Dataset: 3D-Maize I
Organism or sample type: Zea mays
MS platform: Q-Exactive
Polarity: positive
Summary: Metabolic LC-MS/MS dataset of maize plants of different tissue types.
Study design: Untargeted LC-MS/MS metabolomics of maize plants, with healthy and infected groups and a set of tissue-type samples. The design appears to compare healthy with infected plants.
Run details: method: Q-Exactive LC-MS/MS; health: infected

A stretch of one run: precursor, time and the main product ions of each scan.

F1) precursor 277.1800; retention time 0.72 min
mz: 248.9955; 213.9254; 186.9928; 177.0086; 173.1028; 172.0968; 171.2108; 158.9983; 158.0822; 149.0257; 149.0143; 130.0873; 125.1471; 109.1028; 88.0482; 87.0446; 86.0615; 81.0710
rel_int: 2; 2; 1; 1; 10; 100; 1; 4; 3; 5; 1; 1; 1; 1; 3; 53; 4; 2

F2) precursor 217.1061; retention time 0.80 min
mz: 217.1056; 212.9567; 195.9442; 194.9436; 190.9560; 190.0543; 173.0809; 172.9451; 163.0411; 158.0833; 158.0310; 157.0261; 156.0752; 155.0703; 129.0560; 111.0444; 89.0609; 87.0456
rel_int: 100; 5; 9; 87; 24; 5; 32; 18; 13; 13; 6; 53; 6; 70; 7; 34; 5; 15

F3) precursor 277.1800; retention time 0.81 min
mz: 253.9786; 232.1212; 213.9250; 211.9653; 197.9873; 192.8582; 173.1007; 173.0886; 172.0968; 170.1914; 158.0824; 149.0234; 130.0880; 116.9678; 88.0486; 87.0446; 86.0614; 81.0709
rel_int: 2; 1; 3; 2; 2; 1; 11; 1; 100; 1; 3; 9; 1; 1; 2; 54; 2; 2

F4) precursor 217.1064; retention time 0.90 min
mz: 217.1058; 212.9568; 195.9459; 194.9435; 190.9557; 173.0810; 172.9557; 172.9433; 163.0411; 158.0827; 158.0312; 157.0261; 155.0703; 129.0562; 111.0456; 101.0607; 87.0457; 83.0503
rel_int: 69; 7; 11; 100; 24; 39; 7; 8; 13; 7; 13; 55; 71; 14; 34; 8; 14; 6

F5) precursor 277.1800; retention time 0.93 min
mz: 237.9464; 225.9828; 215.9980; 213.9247; 197.9866; 173.1028; 173.0863; 172.0968; 158.0830; 155.0733; 149.0255; 88.0487; 87.0446; 86.0613; 81.0715
rel_int: 1; 2; 1; 2; 2; 12; 2; 100; 6; 1; 6; 2; 58; 3; 1

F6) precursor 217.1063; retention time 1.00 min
mz: 217.1061; 212.9563; 195.9452; 194.9434; 190.9559; 173.0809; 163.0391; 158.0829; 158.0318; 157.0260; 155.0702; 144.0829; 143.0026; 129.0565; 111.0443; 101.0609; 87.0456; 83.0503
rel_int: 78; 6; 6; 100; 14; 40; 40; 12; 17; 66; 78; 18; 12; 16; 30; 7; 14; 6

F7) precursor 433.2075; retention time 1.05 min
mz: 433.2070; 389.1877; 218.1124; 217.1104; 175.1774; 174.0871; 173.0809; 163.0398; 156.0758; 155.0702; 129.0559; 127.0766; 113.0601; 111.0457; 89.0241; 83.0504
rel_int: 38; 9; 2; 19; 2; 1; 22; 2; 8; 100; 3; 3; 2; 17; 2; 7

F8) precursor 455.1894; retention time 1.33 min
mz: 455.1882; 425.0582; 410.8485; 340.7585; 255.0205; 237.0100; 140.0503
rel_int: 100; 2; 2; 2; 3; 11; 2

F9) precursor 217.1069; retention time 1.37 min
mz: 217.1060; 212.9571; 194.9436; 190.9564; 178.0501; 173.0833; 158.9980; 158.0838; 158.0320; 157.0262; 155.0703; 144.0810; 129.0566; 111.0443; 101.0613; 98.9768; 87.0454; 83.0506
rel_int: 97; 15; 100; 21; 46; 39; 13; 14; 18; 59; 82; 34; 16; 37; 36; 14; 14; 14

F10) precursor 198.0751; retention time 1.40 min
mz: 198.0776; 194.9463; 179.1089; 179.0549; 174.9878; 158.9635; 153.9577; 146.9612; 140.0708; 140.0479; 135.9472; 132.1034; 130.0864; 128.9507; 125.0029; 114.9726; 106.9933; 100.0764
rel_int: 12; 13; 5; 7; 21; 13; 10; 24; 44; 6; 12; 5; 100; 44; 20; 6; 5; 24

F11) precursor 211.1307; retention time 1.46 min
mz: 211.1305; 200.9210; 194.0480; 178.0520; 166.0521; 152.0700; 151.0419; 144.1032; 144.0671; 138.0566; 131.0914; 130.0863; 119.0869; 119.0618; 109.1025; 94.0662; 88.0772; 86.0610
rel_int: 58; 2; 8; 2; 10; 2; 2; 3; 3; 9; 8; 100; 2; 3; 2; 5; 8; 2

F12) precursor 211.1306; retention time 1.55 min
mz: 211.1304; 194.0479; 178.0518; 166.0522; 165.0927; 152.0697; 144.0666; 138.0564; 133.0157; 131.0912; 130.0864; 119.0620; 107.0869; 95.0505; 94.0665; 88.0771; 84.9608; 81.0711
rel_int: 73; 6; 2; 7; 1; 2; 2; 6; 1; 6; 100; 8; 2; 2; 6; 5; 2; 2

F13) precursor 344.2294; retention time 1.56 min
mz: 327.2015; 177.1142; 159.8725; 148.0409; 133.0876; 89.0602; 87.0455; 82.0166
rel_int: 38; 11; 5; 11; 78; 100; 30; 6

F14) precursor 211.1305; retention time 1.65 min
mz: 211.1305; 194.0476; 178.0527; 177.0926; 166.0499; 153.0929; 144.0674; 138.0566; 135.0818; 130.0864; 121.1025; 119.0872; 119.0608; 110.0615; 107.0872; 95.0504; 94.0667; 88.0771
rel_int: 100; 10; 6; 3; 13; 3; 3; 11; 3; 73; 3; 6; 12; 3; 6; 3; 10; 6

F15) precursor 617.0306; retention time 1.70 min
mz: 456.0013; 454.9980; 436.9966; 322.9984; 283.0022; 273.0293; 264.9868; 255.0218; 237.0072; 220.9998; 208.9998; 190.9897; 177.0072; 169.0043; 163.0390; 158.9987; 150.9915; 131.0035
rel_int: 22; 100; 17; 15; 28; 22; 47; 35; 60; 22; 19; 13; 34; 13; 95; 18; 36; 16

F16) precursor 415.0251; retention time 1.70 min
mz: 415.0280; 371.2343; 283.0242; 252.9962; 234.9827; 225.0146; 172.9842; 163.0388; 162.9986; 155.0098; 145.0298; 144.9886; 133.0876; 132.9873; 127.0402; 119.0096; 103.0144; 89.0612
rel_int: 6; 6; 12; 5; 34; 19; 4; 54; 6; 6; 4; 5; 12; 100; 4; 22; 12; 14

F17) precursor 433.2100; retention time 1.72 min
mz: 433.2071; 389.1788; 245.1100; 237.1122; 231.0111; 219.1053; 217.1070; 193.0891; 191.1095; 177.0936; 173.0835; 164.0448; 163.0391; 156.0758; 155.0703; 135.0457; 111.0445; 83.0506
rel_int: 32; 10; 10; 21; 20; 13; 18; 7; 8; 8; 18; 9; 51; 7; 100; 6; 15; 9

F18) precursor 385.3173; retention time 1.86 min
mz: 341.2627; 340.2590; 340.2199; 323.2511; 322.2490; 227.1793; 209.1647; 207.1381; 179.0345; 177.0546; 149.0984; 145.0295; 133.0878; 123.0817; 114.0929; 103.0406; 96.0822; 95.0871
rel_int: 36; 100; 7; 21; 87; 15; 30; 17; 5; 13; 9; 5; 8; 7; 8; 9; 9; 9

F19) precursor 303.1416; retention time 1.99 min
mz: 303.1414; 206.9617; 197.9880; 190.9656; 179.9769; 178.0515; 172.9555; 169.9915; 166.9652; 148.9549; 146.9751; 146.1194; 144.9599; 131.9760; 127.0401; 113.9640; 108.9597; 90.9486
rel_int: 100; 2; 5; 1; 5; 4; 1; 2; 2; 4; 2; 2; 2; 5; 2; 11; 1; 3

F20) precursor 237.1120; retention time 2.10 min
mz: 237.1113; 219.1018; 213.9223; 193.0859; 191.1067; 179.0701; 177.0910; 167.0726; 161.0596; 153.0566; 149.0961; 135.0442; 133.0648; 125.0602; 107.0508; 83.0498; 81.0705; 79.0550
rel_int: 77; 98; 26; 41; 100; 62; 78; 28; 36; 40; 48; 50; 31; 26; 31; 50; 34; 26

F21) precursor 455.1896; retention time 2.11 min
mz: 455.1885; 353.0958; 335.0862; 220.1373; 178.0603; 177.0572; 177.0095; 172.0986; 158.9985; 145.0303; 134.9971; 116.9876; 98.9759
rel_int: 100; 2; 4; 1; 1; 10; 5; 4; 5; 5; 1; 5; 7

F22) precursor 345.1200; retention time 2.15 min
mz: 345.1211; 301.1288; 131.9676; 109.1022; 87.0454
rel_int: 100; 17; 5; 5; 20

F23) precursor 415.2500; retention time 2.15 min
mz: 265.9947; 249.1762; 216.1231; 208.0629; 202.1104; 177.1148; 177.1007; 177.0562; 159.0661; 133.0860; 123.1185; 123.1105; 107.0715; 99.0452; 89.0602; 87.0453; 84.0818; 81.0712
rel_int: 2; 2; 21; 7; 10; 10; 2; 2; 2; 60; 10; 2; 2; 2; 100; 4; 2; 3

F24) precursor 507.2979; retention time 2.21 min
mz: 507.2966; 476.2588; 467.4115; 347.1244; 329.1190; 311.1049; 292.0660; 266.0926; 265.0855; 243.2224; 212.1789; 193.0072; 163.0417; 155.1194; 143.1558; 120.0584; 119.0508; 112.1131
rel_int: 100; 6; 3; 18; 9; 3; 12; 8; 35; 10; 3; 3; 3; 14; 3; 5; 15; 3

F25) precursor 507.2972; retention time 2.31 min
mz: 507.2968; 476.2659; 419.2056; 347.1239; 336.1625; 329.1196; 311.1081; 292.0612; 266.0938; 265.0858; 243.2213; 239.0919; 212.1790; 155.1201; 120.0586; 119.0493; 112.1136; 87.0454
rel_int: 100; 6; 5; 38; 2; 17; 5; 20; 7; 34; 8; 2; 6; 17; 6; 13; 6; 2

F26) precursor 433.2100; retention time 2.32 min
mz: 433.2074; 390.1874; 389.1876; 313.0749; 217.1072; 208.0644; 196.0604; 173.0807; 156.0738; 155.0702; 129.0559; 127.0770; 111.0458; 111.0378; 101.0613; 89.0610; 87.0455; 83.0505
rel_int: 38; 3; 9; 6; 18; 6; 13; 22; 12; 100; 3; 3; 20; 3; 8; 3; 12; 7

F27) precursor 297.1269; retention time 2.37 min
mz: 253.0755; 252.0688; 179.0199; 178.0249; 177.0216; 177.0004; 161.0084; 160.0163; 159.0110; 148.9905; 133.0659; 130.9800; 105.0019
rel_int: 4; 24; 3; 10; 100; 3; 1; 5; 47; 8; 1; 5; 2

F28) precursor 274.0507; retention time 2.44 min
mz: 274.0507; 264.0298; 248.0149; 247.0225; 246.0195; 197.0447
rel_int: 49; 1; 4; 14; 100; 2

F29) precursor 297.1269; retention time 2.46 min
mz: 253.0720; 252.0687; 234.0578; 179.0163; 178.0247; 177.0216; 161.0060; 160.0143; 159.0110; 148.9903; 130.9797; 105.0009; 88.9696
rel_int: 4; 23; 1; 4; 9; 100; 1; 4; 52; 10; 6; 2; 2

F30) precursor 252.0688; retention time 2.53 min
mz: 252.0687; 179.0161; 178.0248; 177.0216; 172.0966; 161.0062; 160.0143; 159.0110; 149.9938; 148.9903; 130.9798; 105.0009; 88.9697
rel_int: 2; 3; 8; 100; 1; 2; 4; 48; 1; 23; 11; 3; 4

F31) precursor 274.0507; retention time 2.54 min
mz: 274.0506; 248.0145; 247.0225; 246.0195; 197.0444
rel_int: 51; 4; 15; 100; 1

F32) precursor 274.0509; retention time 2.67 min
mz: 274.0505; 248.0167; 247.0275; 246.0193; 245.9963; 232.9320; 212.1416; 161.9699; 137.0980; 119.0872; 109.0665; 107.0868; 93.0267; 87.0456; 86.0613; 81.0716
rel_int: 51; 5; 12; 100; 5; 2; 2; 2; 2; 2; 2; 3; 2; 2; 3; 2

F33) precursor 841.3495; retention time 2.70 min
mz: 685.2931; 684.2766; 652.2590; 647.2806; 522.2240; 490.1966; 369.1507; 357.1503; 338.1273; 337.1181; 325.1178; 315.1339; 299.1439; 297.1235; 205.0720; 204.0654; 166.0863; 138.0930
rel_int: 16; 29; 17; 16; 25; 36; 12; 15; 14; 67; 22; 18; 13; 19; 17; 100; 47; 17

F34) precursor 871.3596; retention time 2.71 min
mz: 714.2913; 683.2635; 682.2598; 627.2449; 520.2073; 488.1811; 368.1322; 367.1287; 357.1443; 355.1275; 353.1133; 339.1344; 335.1080; 334.1546; 333.1441; 325.1180; 204.0655; 166.0864
rel_int: 11; 46; 100; 10; 15; 19; 12; 40; 10; 16; 11; 20; 14; 12; 15; 12; 34; 25

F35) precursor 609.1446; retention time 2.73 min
mz: 393.0987; 374.0579; 373.0550; 367.0876; 357.0602; 355.0438; 340.0540; 339.0495; 330.0682; 329.0653; 327.0547; 314.0801; 313.0700; 303.0501; 301.0709; 300.0644; 299.0549; 85.0290
rel_int: 12; 10; 49; 6; 22; 11; 12; 48; 15; 100; 14; 9; 50; 46; 19; 10; 48; 17

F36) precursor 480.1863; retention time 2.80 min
mz: 480.1838; 400.9867; 398.0371; 318.1360; 318.0674; 317.0656; 300.0863; 273.0996; 272.0914; 257.0717; 172.1003; 160.9285; 145.0511; 127.0405; 89.0609; 87.0455; 86.1127; 85.0297
rel_int: 100; 1; 1; 4; 6; 10; 10; 3; 21; 1; 1; 1; 1; 1; 1; 1; 1; 3

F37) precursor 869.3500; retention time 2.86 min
mz: 730.2937; 714.3016; 713.2889; 682.2592; 681.2589; 680.2536; 488.1901; 383.1278; 367.1353; 357.1510; 355.1333; 351.1057; 339.1409; 335.1055; 334.1510; 333.1442; 204.0686; 166.0886
rel_int: 13; 29; 9; 82; 8; 19; 23; 8; 31; 8; 10; 9; 22; 8; 14; 100; 37; 30

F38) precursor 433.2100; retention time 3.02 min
mz: 433.2063; 415.1095; 398.1011; 397.0902; 389.1880; 379.0887; 353.0719; 329.0646; 299.0583; 283.0652; 217.1069; 173.0809; 156.0737; 155.0702; 129.0558; 111.0456; 83.0506; 81.0712
rel_int: 34; 7; 5; 18; 9; 8; 7; 10; 3; 8; 15; 21; 11; 100; 5; 12; 8; 3

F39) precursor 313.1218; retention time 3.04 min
mz: 269.0686; 268.0633; 268.0371; 202.1114; 194.0221; 193.0166; 177.0045; 176.0115; 175.0060; 164.9868; 145.0513; 143.0955; 123.1180; 120.0459; 115.0762; 103.0762; 89.0609; 81.0708
rel_int: 3; 41; 3; 2; 2; 42; 2; 9; 100; 2; 2; 2; 6; 3; 2; 2; 2; 3

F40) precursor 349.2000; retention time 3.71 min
mz: 349.1984; 309.2460; 259.8512; 202.1102; 147.1525; 145.0507; 137.0983; 123.1180; 113.8886; 97.0663; 95.0867; 90.9777; 81.0712
rel_int: 100; 4; 4; 5; 3; 3; 4; 7; 3; 3; 5; 7; 4

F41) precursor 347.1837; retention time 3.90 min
mz: 347.1830; 313.8191; 259.1349; 202.1100; 201.8392; 173.1196; 125.0970; 123.1181; 121.1040; 109.1025; 107.0868; 101.9022; 95.0869; 87.0455; 81.0712
rel_int: 100; 6; 9; 8; 6; 29; 8; 11; 6; 13; 8; 6; 11; 6; 28

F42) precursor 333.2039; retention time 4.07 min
mz: 316.1979; 315.1965; 297.1843; 207.1021; 202.1094; 137.0610; 123.1180; 95.0871; 87.0451; 81.0711; 79.0552
rel_int: 72; 90; 82; 94; 99; 62; 82; 58; 100; 95; 97

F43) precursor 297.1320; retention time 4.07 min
mz: 297.1308; 251.1303; 250.9422; 232.9284; 225.1123; 204.9352; 135.0818; 134.0683; 133.0649; 121.1025; 111.0450; 109.1026; 107.0867; 105.0709; 95.0870; 93.0708; 81.0709; 81.0346
rel_int: 94; 7; 6; 10; 2; 3; 2; 11; 100; 2; 3; 2; 2; 2; 2; 2; 4; 3

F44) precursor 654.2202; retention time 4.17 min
mz: 489.1422; 448.1342; 447.1278; 446.1229; 398.8946; 369.7882; 305.0008; 299.0594; 281.1868; 170.9037; 147.1210; 90.0768; 85.0295
rel_int: 6; 5; 38; 100; 4; 5; 5; 10; 5; 5; 4; 4; 7

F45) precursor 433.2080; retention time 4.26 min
mz: 433.2070; 389.1799; 366.2879; 365.2773; 227.1318; 217.1071; 173.0809; 156.0740; 155.0703; 129.0563; 127.0771; 126.0537; 123.1181; 113.0610; 111.0444; 101.0611; 87.0452; 83.0505
rel_int: 37; 9; 3; 9; 4; 16; 23; 10; 100; 5; 5; 3; 3; 2; 14; 5; 2; 6

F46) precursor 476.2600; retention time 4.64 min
mz: 298.1367; 297.1330; 280.1303; 279.1220; 151.0752; 147.0666; 134.0683; 133.0648; 129.0563; 119.0866; 111.0456; 107.0871; 83.0506; 81.0341
rel_int: 7; 33; 2; 7; 4; 1; 12; 100; 3; 1; 3; 2; 2; 4

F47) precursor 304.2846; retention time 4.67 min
mz: 287.2053; 256.2670; 186.1156; 122.0831; 115.0440; 113.0612; 109.1025; 101.0616; 95.0870; 90.9780; 86.0615; 81.0714
rel_int: 9; 7; 23; 100; 5; 6; 6; 30; 10; 11; 7; 5

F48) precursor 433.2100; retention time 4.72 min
mz: 433.2060; 389.1880; 345.1599; 335.1282; 235.0375; 217.1069; 173.0809; 156.0736; 155.0702; 146.9838; 135.0817; 133.0660; 129.0563; 127.0770; 119.0872; 113.0611; 111.0457; 83.0506
rel_int: 33; 6; 2; 5; 2; 17; 22; 9; 100; 5; 2; 4; 5; 5; 9; 2; 16; 6

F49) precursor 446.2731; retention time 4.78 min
mz: 297.1382; 279.1276; 231.2563; 230.2474; 202.1091; 155.0725; 151.0767; 149.0614; 135.0817; 133.0648; 129.0555; 123.1189; 123.0816; 119.0868; 111.0455; 109.1020; 107.0877; 81.0710
rel_int: 12; 2; 2; 14; 3; 2; 2; 3; 6; 100; 2; 2; 2; 2; 2; 2; 3; 2

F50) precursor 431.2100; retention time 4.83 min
mz: 297.1331; 279.1225; 217.1069; 173.0833; 155.0703; 151.0754; 147.0652; 135.0804; 134.0683; 133.0649; 129.0563; 123.0821; 119.0858; 111.0443; 107.0858; 105.0714; 87.0447; 83.0497
rel_int: 2; 4; 2; 3; 16; 5; 3; 6; 10; 100; 4; 2; 20; 5; 5; 2; 2; 2

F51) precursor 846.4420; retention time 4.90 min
mz: 416.2146; 415.2115; 281.1381; 147.0651; 136.0839; 135.0805; 133.0648; 129.0547; 120.0891; 119.0858; 111.0443; 107.0859; 91.0547
rel_int: 5; 16; 5; 2; 2; 28; 2; 3; 10; 100; 2; 5; 2

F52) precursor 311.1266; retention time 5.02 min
mz: 311.1262; 295.1748; 293.2161; 277.2201; 275.2043; 268.2632; 186.2214; 158.1926; 155.1431; 149.0253; 142.9385; 127.1119; 113.0975; 109.1026; 95.0860; 85.1023; 85.0661; 81.0713
rel_int: 94; 11; 9; 7; 3; 37; 11; 10; 68; 9; 83; 100; 4; 8; 14; 4; 9; 8

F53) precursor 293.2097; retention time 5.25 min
mz: 293.2091; 277.2169; 275.2054; 149.1342; 149.0234; 135.1187; 133.1013; 123.1171; 121.1016; 119.0873; 109.1015; 109.0664; 107.0859; 95.0860; 93.0704; 83.0861; 81.0705; 79.0555
rel_int: 100; 22; 20; 9; 15; 12; 13; 11; 12; 9; 19; 12; 13; 24; 15; 11; 29; 9

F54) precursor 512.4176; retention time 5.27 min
mz: 512.4243; 467.3652; 440.6734; 397.8170; 327.2028; 273.2452; 229.2193; 227.2036; 214.1911; 213.1850; 177.1147; 133.0860; 131.0722; 121.1034; 95.0867; 89.0602; 87.0455; 85.1026
rel_int: 25; 19; 4; 4; 6; 6; 6; 25; 6; 62; 18; 59; 5; 4; 7; 100; 8; 23

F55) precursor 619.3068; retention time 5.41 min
mz: 619.3103; 540.4570; 539.3578; 500.3645; 499.3602; 265.1057; 239.0893; 195.0623; 177.1150; 142.9398; 133.0861; 89.0602; 87.0454; 85.1026
rel_int: 100; 2; 1; 4; 14; 1; 1; 1; 2; 1; 8; 13; 1; 2

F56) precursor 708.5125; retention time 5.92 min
mz: 665.4588; 664.4564; 663.4529; 609.4001; 608.3937; 607.3909; 597.4842; 552.3317; 551.3281; 497.2719; 496.2689; 495.2655; 440.2063; 439.2031; 384.1436; 383.1404; 327.0775; 134.9817
rel_int: 4; 21; 34; 4; 23; 45; 5; 24; 47; 6; 41; 100; 20; 60; 8; 33; 12; 5

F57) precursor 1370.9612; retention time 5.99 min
mz: 709.5106; 708.5115; 665.4617; 664.4564; 663.4532; 609.4031; 608.3943; 607.3911; 552.3318; 551.3281; 497.2700; 496.2692; 495.2655; 440.2064; 439.2031; 384.1437; 383.1404; 327.0773
rel_int: 3; 7; 3; 31; 70; 2; 18; 46; 17; 53; 2; 29; 100; 12; 48; 3; 18; 4

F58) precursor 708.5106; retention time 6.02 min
mz: 665.4611; 664.4566; 663.4531; 609.3976; 608.3940; 607.3907; 553.3346; 552.3315; 551.3280; 497.2720; 496.2690; 495.2655; 440.2063; 439.2030; 384.1436; 383.1403; 328.0814; 327.0776
rel_int: 5; 26; 41; 5; 29; 53; 4; 24; 53; 6; 40; 100; 18; 54; 8; 29; 3; 11

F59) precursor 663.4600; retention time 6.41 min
mz: 663.4535; 608.3949; 607.3917; 564.4070; 563.3919; 552.3318; 551.3290; 507.3787; 496.2677; 495.2657; 440.2103; 439.2041; 383.1470; 345.1684; 251.1294; 177.0572; 109.1025; 95.0867
rel_int: 75; 32; 56; 13; 37; 53; 100; 15; 26; 69; 9; 30; 16; 19; 17; 16; 10; 11

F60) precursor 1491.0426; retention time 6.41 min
mz: 805.5706; 804.5511; 782.5618; 781.5555; 780.5502; 745.4797; 721.4910; 621.4853; 598.4998; 597.4879; 575.5133; 185.0794; 184.0733; 184.0508; 146.9817; 125.0001; 95.0869; 86.0970
rel_int: 2; 5; 5; 4; 8; 3; 2; 4; 2; 4; 2; 3; 100; 4; 19; 5; 2; 17

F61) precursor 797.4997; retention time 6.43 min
mz: 520.2955; 519.2927; 229.2067; 228.2038; 227.2004; 184.0732; 171.1377; 109.1014; 97.0287; 95.0859; 93.0702; 89.0599; 86.0967; 85.0288; 81.0704
rel_int: 2; 9; 3; 28; 100; 8; 2; 2; 2; 3; 1; 1; 2; 1; 2

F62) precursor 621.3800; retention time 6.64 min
mz: 555.4026; 554.3922; 553.3900; 475.9170; 315.1817; 314.1840; 313.1806; 275.2045; 263.2025; 227.2049; 143.1072; 133.1020; 114.9093; 109.1021; 105.0018; 95.0866; 94.9410; 81.0709
rel_int: 8; 35; 83; 2; 3; 21; 100; 2; 5; 2; 1; 1; 1; 2; 1; 2; 1; 3

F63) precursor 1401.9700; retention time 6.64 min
mz: 873.5792; 872.5743; 871.5726; 871.3306; 595.2948; 594.2789; 593.2748; 593.1832; 592.2671; 561.2560; 534.2582; 534.1832; 533.2545; 533.1778; 492.2579; 461.2416; 460.2220; 459.2168
rel_int: 5; 39; 78; 2; 3; 29; 100; 4; 34; 1; 26; 1; 86; 4; 1; 3; 6; 8

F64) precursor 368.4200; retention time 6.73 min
mz: 368.4250; 353.3492; 327.2347; 325.3345; 324.3264; 311.2989; 226.1050; 144.1768; 81.0709
rel_int: 100; 1; 1; 2; 11; 1; 1; 1; 1

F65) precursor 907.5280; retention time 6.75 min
mz: 630.2393; 629.2377; 628.2380; 597.2245; 555.2265; 554.2238; 553.2209; 526.2308; 525.2253; 524.2264; 184.0757
rel_int: 6; 12; 1; 3; 5; 38; 100; 4; 11; 3; 3

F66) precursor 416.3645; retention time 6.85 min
mz: 416.3645; 373.3091; 205.1223; 192.1098; 191.1065; 177.0910; 164.0831; 163.0757; 152.0803; 151.0753; 150.0675; 138.0673; 135.0804; 123.0815; 122.0729; 107.0494; 95.0860; 83.0859
rel_int: 75; 1; 2; 5; 28; 4; 5; 2; 14; 100; 26; 2; 2; 2; 3; 1; 2; 1

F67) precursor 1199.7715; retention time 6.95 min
mz: 1199.7726; 1126.0631; 826.2892; 468.0220; 335.0649; 305.0991; 282.2814; 236.7650; 220.1806; 219.1745; 203.1453; 146.9832; 117.0069
rel_int: 48; 7; 6; 5; 6; 4; 5; 4; 9; 100; 8; 5; 5

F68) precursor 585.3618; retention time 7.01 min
mz: 347.1486; 346.1557; 345.1526; 345.1133; 315.1848; 314.1838; 313.1804; 312.1730; 295.1750; 281.2491; 263.2027; 95.0870; 83.0865; 81.0709
rel_int: 8; 19; 90; 5; 4; 17; 100; 7; 5; 1; 4; 3; 1; 1

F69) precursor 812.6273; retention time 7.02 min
mz: 634.5782; 632.5613; 313.2791; 278.2493; 276.2322; 260.2409; 185.0794; 184.0733; 167.1449; 95.0870; 95.0506; 94.0665; 93.0704; 91.0557; 86.0979; 83.0870; 82.0665; 81.0712
rel_int: 13; 13; 7; 6; 24; 6; 9; 100; 6; 9; 9; 11; 13; 7; 12; 8; 9; 7

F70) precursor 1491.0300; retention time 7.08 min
mz: 805.5679; 804.5563; 782.5798; 781.5569; 780.5532; 745.4951; 721.4783; 622.5004; 621.4875; 597.4830; 575.5115; 185.0792; 184.0733; 184.0506; 146.9819; 124.9999; 86.0970; 81.0712
rel_int: 4; 8; 4; 8; 13; 4; 9; 3; 7; 9; 5; 3; 100; 4; 38; 6; 23; 5

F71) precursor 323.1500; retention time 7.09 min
mz: 323.1465; 260.9539; 251.1253; 145.0699; 115.0584; 95.0867; 91.9229; 87.0454
rel_int: 100; 2; 12; 1; 1; 2; 2; 2

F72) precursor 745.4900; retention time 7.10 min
mz: 575.5057; 574.4908; 573.4871; 551.5127; 195.0028; 185.0795; 184.0733; 135.1192; 125.0006; 121.1021; 109.1028; 97.1026; 95.0869; 93.0712; 86.0978; 85.1024; 83.0867; 81.0705
rel_int: 11; 13; 16; 5; 100; 7; 83; 2; 4; 2; 7; 3; 14; 2; 8; 3; 3; 12

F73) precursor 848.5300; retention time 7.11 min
mz: 782.5692; 781.5574; 780.5516; 722.4963; 721.4774; 634.5904; 598.5023; 597.4853; 587.3465; 576.5156; 575.5139; 311.2979; 278.2531; 184.0758; 146.9818; 95.0868; 86.0978; 81.0713
rel_int: 9; 35; 52; 15; 26; 5; 14; 36; 3; 4; 10; 5; 3; 5; 100; 11; 33; 10

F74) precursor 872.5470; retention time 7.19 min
mz: 806.5820; 805.5534; 804.5510; 746.4968; 745.4746; 622.4901; 621.4846; 599.5053; 594.2763; 593.2733; 592.2773; 534.2585; 533.2534; 184.0752; 146.9817; 95.0870; 86.0970; 81.0712
rel_int: 11; 39; 50; 15; 23; 18; 39; 6; 21; 36; 10; 22; 31; 9; 100; 11; 40; 12
